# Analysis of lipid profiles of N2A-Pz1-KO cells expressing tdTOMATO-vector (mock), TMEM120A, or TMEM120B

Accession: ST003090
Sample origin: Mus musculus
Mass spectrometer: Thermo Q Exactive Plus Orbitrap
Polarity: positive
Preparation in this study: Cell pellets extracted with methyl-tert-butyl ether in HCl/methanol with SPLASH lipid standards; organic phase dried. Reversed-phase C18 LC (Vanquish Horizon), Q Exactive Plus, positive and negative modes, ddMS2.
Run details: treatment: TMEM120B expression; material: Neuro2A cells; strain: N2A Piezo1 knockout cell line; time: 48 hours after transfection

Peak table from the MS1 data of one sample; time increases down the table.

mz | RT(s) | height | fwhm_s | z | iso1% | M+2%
390.3359 | 597 | 1.9e5 | 27 | - | - | -
375.3655 | 597 | 1.0e5 | 11 | - | - | -
676.4536 | 598 | 4.1e5 | 23 | - | - | -
329.2680 | 598 | 3.8e5 | 15 | - | - | -
601.4386 | 598 | 1.4e5 | 7 | 2 | 62 | -
584.4723 | 598 | 6.9e5 | 17 | 1 | 29 | -
401.3732 | 598 | 3.5e5 | 11 | - | - | -
514.3497 | 598 | 2.8e5 | 10 | 1 | 27 | -
412.4142 | 598 | 1.7e5 | 11 | 1 | 32 | -
365.3044 | 598 | 1.5e5 | 12 | - | - | -
346.2945 | 599 | 3.0e5 | 15 | 1 | 23 | -
317.2470 | 599 | 9.6e4 | 15 | - | - | -
574.2871 | 599 | 8.1e4 | 16 | - | - | -
351.2499 | 599 | 4.3e5 | 15 | - | - | -
492.3312 | 599 | 1.1e5 | 10 | - | - | -
579.9273 | 599 | 8.1e4 | 11 | - | - | -
818.6187 | 600 | 9.7e4 | 11 | - | - | -
402.3765 | 600 | 8.6e4 | 11 | - | - | -
677.4571 | 601 | 1.7e5 | 23 | - | - | -
558.3526 | 601 | 1.3e5 | 11 | - | - | -
668.4490 | 601 | 1.2e5 | 12 | 1 | 43 | -
579.4256 | 601 | 1.2e5 | 9 | - | - | -
674.4376 | 601 | 9.1e4 | 10 | - | - | -
499.2798 | 601 | 1.1e5 | 15 | - | - | -
341.3965 | 602 | 8.0e4 | 13 | - | - | -
536.3703 | 602 | 7.9e5 | 13 | - | - | -
325.3208 | 603 | 4.0e5 | 11 | 1 | 23 | -
454.3885 | 603 | 2.1e5 | 13 | 1 | 31 | -
604.3940 | 603 | 1.8e5 | 10 | 1 | 30 | -
420.4041 | 603 | 1.3e5 | 16 | - | - | -
652.4544 | 603 | 1.0e5 | 11 | 1 | 33 | -
428.1980 | 603 | 9.1e4 | 15 | - | - | -
582.4122 | 603 | 7.2e5 | 13 | 1 | 34 | 6
540.4463 | 603 | 6.5e5 | 18 | 1 | 32 | 6
340.3932 | 603 | 3.0e5 | 13 | - | - | -
498.2763 | 603 | 2.7e5 | 16 | - | - | -
420.3313 | 603 | 2.0e5 | 23 | 1 | 31 | -
390.3127 | 603 | 1.9e5 | 12 | 1 | 34 | 31
333.2993 | 603 | 1.5e5 | 16 | - | - | -
374.2895 | 603 | 8.3e4 | 23 | - | - | -
350.3259 | 604 | 3.6e5 | 17 | 1 | 22 | -
537.3737 | 604 | 2.4e5 | 12 | - | - | -
557.4126 | 604 | 1.0e5 | 10 | 2 | 71 | -
337.2707 | 605 | 1.4e5 | 6 | 1 | 25 | -
339.2500 | 606 | 1.3e5 | 11 | - | - | -
774.5925 | 606 | 1.2e5 | 10 | - | - | -
681.3599 | 606 | 9.3e4 | 13 | - | - | -
411.1713 | 607 | 3.4e5 | 16 | 1 | 26 | -
464.3131 | 607 | 1.2e5 | 12 | 1 | 31 | -
512.2917 | 607 | 2.6e5 | 17 | 1 | 39 | -
535.3996 | 607 | 1.1e5 | 10 | - | - | -
317.2681 | 607 | 1.0e5 | 12 | - | - | -
550.2875 | 608 | 2.3e5 | 17 | 1 | 36 | -
405.3205 | 609 | 9.9e4 | 15 | - | - | -
854.5748 | 609 | 8.2e4 | 10 | 2 | 95 | -
496.4203 | 609 | 6.7e5 | 18 | - | - | -
730.5664 | 609 | 1.6e5 | 12 | 1 | 44 | -
466.3287 | 610 | 7.6e5 | 12 | 1 | 24 | -
488.3109 | 610 | 1.1e5 | 11 | 1 | 40 | -
710.3935 | 611 | 2.1e5 | 13 | 1 | 39 | 10
497.4238 | 611 | 1.9e5 | 17 | - | - | -
675.2602 | 611 | 1.4e5 | 11 | 1 | 39 | -
674.4616 | 611 | 1.1e5 | 9 | 1 | 43 | -
513.3865 | 611 | 8.3e4 | 7 | 2 | 65 | -
420.3102 | 611 | 2.5e5 | 11 | 1 | 29 | -
337.2729 | 611 | 1.7e5 | 10 | - | - | -
668.3467 | 611 | 1.7e5 | 11 | 1 | 39 | -
300.2892 | 611 | 1.6e5 | 13 | - | - | -
680.4488 | 612 | 2.2e5 | 21 | - | - | -
697.3617 | 612 | 2.2e5 | 10 | 1 | 38 | -
425.2656 | 612 | 2.1e5 | 10 | 1 | 25 | -
425.3020 | 612 | 1.5e5 | 16 | - | - | -
319.2627 | 613 | 1.4e5 | 12 | - | - | -
309.2754 | 613 | 1.2e5 | 10 | - | - | -
322.2709 | 613 | 8.8e4 | 10 | - | - | -
832.5620 | 613 | 8.5e4 | 13 | - | - | -
396.3103 | 613 | 6.5e5 | 12 | 1 | 26 | -
315.2525 | 613 | 1.0e5 | 14 | - | - | -
401.2656 | 614 | 5.2e5 | 12 | 1 | 27 | -
697.3371 | 614 | 1.7e5 | 11 | - | - | -
306.2997 | 614 | 1.7e5 | 15 | 1 | 18 | -
681.4523 | 614 | 1.0e5 | 10 | - | - | -
379.2837 | 615 | 2.8e5 | 12 | - | - | -
372.3103 | 615 | 2.8e5 | 15 | - | - | -
686.5403 | 615 | 2.3e5 | 11 | 1 | 37 | -
411.3074 | 615 | 1.7e5 | 17 | 1 | 25 | -
556.3390 | 615 | 4.2e5 | 20 | 1 | 34 | -
377.2656 | 615 | 2.4e5 | 12 | - | - | -
406.3521 | 616 | 1.3e5 | 18 | - | - | -
496.3757 | 616 | 2.9e5 | 12 | 1 | 30 | -
311.2549 | 616 | 2.3e5 | 11 | - | - | -
355.2838 | 616 | 1.3e5 | 14 | 1 | 28 | -
566.3444 | 616 | 8.8e4 | 15 | - | - | -
452.3940 | 617 | 6.2e5 | 17 | 1 | 25 | 4
307.2265 | 617 | 2.1e5 | 11 | - | - | -
427.3889 | 617 | 1.4e5 | 11 | 1 | 33 | -
631.3296 | 617 | 1.3e5 | 12 | 1 | 36 | -
347.2939 | 617 | 8.9e4 | 12 | - | - | -
833.0636 | 617 | 8.2e4 | 13 | - | - | -
562.3262 | 617 | 1.4e5 | 12 | 1 | 36 | -
636.4590 | 618 | 2.2e5 | 16 | - | - | -
554.3439 | 618 | 1.3e5 | 13 | 1 | 29 | -
640.4537 | 618 | 1.1e5 | 9 | - | - | -
810.5487 | 618 | 9.3e4 | 11 | 2 | 88 | -
330.2997 | 619 | 1.5e5 | 17 | - | - | -
400.3780 | 619 | 9.7e4 | 17 | 1 | 29 | -
636.4226 | 619 | 8.3e4 | 12 | - | - | -
642.5141 | 619 | 2.9e5 | 10 | 1 | 36 | -
574.3859 | 619 | 1.7e5 | 21 | - | - | -
628.3553 | 619 | 1.5e5 | 10 | - | - | -
375.3100 | 619 | 1.1e5 | 12 | - | - | -
353.2293 | 620 | 3.4e5 | 25 | - | - | -
335.2546 | 620 | 1.0e5 | 12 | - | - | -
788.5356 | 620 | 9.6e4 | 11 | 2 | 92 | -
662.4016 | 620 | 8.5e4 | 11 | 1 | 50 | -
408.3315 | 620 | 8.2e4 | 24 | - | - | -
357.3833 | 621 | 1.5e5 | 12 | - | - | -
352.2840 | 621 | 8.7e4 | 11 | - | - | -
798.5116 | 621 | 1.3e5 | 22 | - | - | -
305.2471 | 622 | 1.8e5 | 17 | 1 | 26 | -
354.3361 | 622 | 1.1e5 | 27 | - | - | -
301.3208 | 622 | 1.1e5 | 10 | - | - | -
376.3051 | 622 | 8.8e4 | 11 | - | - | -
399.3075 | 622 | 8.7e4 | 11 | - | - | -
580.3601 | 623 | 2.4e5 | 17 | 1 | 40 | -
694.4643 | 623 | 2.1e5 | 11 | 1 | 37 | -
583.3844 | 623 | 1.1e5 | 10 | - | - | -
408.3677 | 623 | 4.3e5 | 17 | - | - | -
371.3990 | 623 | 1.1e5 | 12 | - | - | -
767.0240 | 623 | 9.1e4 | 9 | 2 | 60 | -
650.4382 | 624 | 1.7e5 | 12 | 1 | 37 | -
706.4643 | 624 | 1.1e5 | 9 | - | - | -
598.4880 | 624 | 3.7e5 | 12 | - | - | -
682.4644 | 624 | 2.9e5 | 11 | 1 | 38 | 11
367.3201 | 624 | 1.9e5 | 17 | - | - | -
326.3047 | 624 | 1.8e5 | 11 | - | - | -
459.4150 | 624 | 1.7e5 | 15 | - | - | -
403.3524 | 625 | 1.7e5 | 12 | - | - | -
478.4462 | 625 | 9.0e4 | 9 | - | - | -
446.4028 | 625 | 8.8e4 | 13 | - | - | -
718.4618 | 625 | 3.0e5 | 11 | 1 | 43 | -
409.3711 | 625 | 1.1e5 | 10 | - | - | -
391.3409 | 625 | 8.6e4 | 10 | - | - | -
662.4379 | 625 | 8.6e4 | 17 | - | - | -
344.2612 | 626 | 4.2e5 | 12 | 1 | 23 | -
554.3209 | 626 | 2.5e5 | 20 | 1 | 29 | -
526.2871 | 626 | 1.6e5 | 11 | 1 | 24 | -
690.4690 | 626 | 1.4e5 | 28 | - | - | -
599.4914 | 626 | 1.3e5 | 10 | - | - | -
336.3254 | 626 | 8.8e4 | 13 | - | - | -
380.2775 | 626 | 1.9e5 | 35 | 1 | 19 | -
766.5223 | 626 | 1.2e5 | 12 | - | - | -
445.3994 | 627 | 3.1e5 | 13 | - | - | -
422.3258 | 627 | 2.3e5 | 12 | 1 | 31 | -
664.4536 | 627 | 1.8e5 | 17 | 1 | 39 | -
520.3395 | 627 | 1.6e5 | 23 | 1 | 34 | -
832.6341 | 627 | 1.1e5 | 9 | - | - | -
708.4800 | 627 | 1.5e5 | 29 | - | - | -
747.5327 | 627 | 1.1e5 | 7 | 2 | 79 | -
427.3024 | 628 | 2.5e5 | 13 | - | - | -
435.3463 | 628 | 1.0e5 | 10 | - | - | -
427.2813 | 629 | 1.5e5 | 12 | - | - | -
321.2406 | 629 | 9.4e4 | 5 | - | - | -
553.3947 | 629 | 8.2e4 | 11 | - | - | -
662.4744 | 629 | 9.3e4 | 18 | - | - | -
332.3153 | 630 | 1.8e5 | 15 | 1 | 24 | -
487.3598 | 630 | 6.3e5 | 12 | 1 | 28 | -
725.5195 | 630 | 1.6e5 | 8 | 2 | 76 | -
620.3913 | 630 | 9.6e4 | 13 | - | - | -
482.4044 | 631 | 2.3e5 | 11 | 1 | 29 | -
422.3469 | 631 | 1.6e5 | 16 | - | - | -
405.3204 | 631 | 1.1e5 | 12 | - | - | -
788.6078 | 632 | 1.1e5 | 11 | 1 | 48 | -
434.4198 | 632 | 1.0e5 | 16 | - | - | -
554.4618 | 632 | 3.9e5 | 11 | 1 | 32 | 7
704.0084 | 632 | 1.5e5 | 8 | - | - | -
621.3096 | 632 | 1.1e5 | 12 | - | - | -
431.2616 | 632 | 8.1e4 | 104 | - | - | -
465.3780 | 633 | 2.2e5 | 11 | 1 | 26 | -
1015.6711 | 633 | 1.1e5 | 11 | 1 | 67 | -
441.4125 | 633 | 3.7e5 | 11 | 1 | 14 | -
325.2132 | 633 | 1.3e5 | 12 | - | - | -
320.2579 | 634 | 3.9e5 | 10 | 1 | 27 | -
703.5066 | 634 | 2.1e5 | 6 | 1 | 30 | -
1037.6528 | 634 | 8.4e4 | 9 | - | - | -
376.3415 | 634 | 3.1e5 | 11 | 1 | 21 | -
744.5820 | 634 | 1.5e5 | 10 | - | - | -
301.2132 | 634 | 1.5e5 | 10 | 1 | 24 | -
628.1938 | 634 | 8.4e4 | 11 | - | - | -
379.2618 | 635 | 1.9e5 | 11 | - | - | -
369.2395 | 635 | 1.8e5 | 9 | - | - | -
681.4936 | 636 | 2.4e5 | 10 | 2 | 81 | -
315.2888 | 636 | 2.3e5 | 17 | - | - | -
327.3364 | 636 | 3.4e5 | 13 | 1 | 26 | -
374.3067 | 636 | 1.3e5 | 11 | - | - | -
355.2724 | 636 | 8.9e4 | 12 | - | - | -
552.3029 | 637 | 3.9e5 | 18 | 1 | 29 | -
337.2706 | 637 | 3.4e5 | 17 | - | - | -
305.2639 | 637 | 2.1e5 | 13 | - | - | -
744.4775 | 637 | 1.7e5 | 14 | - | - | -
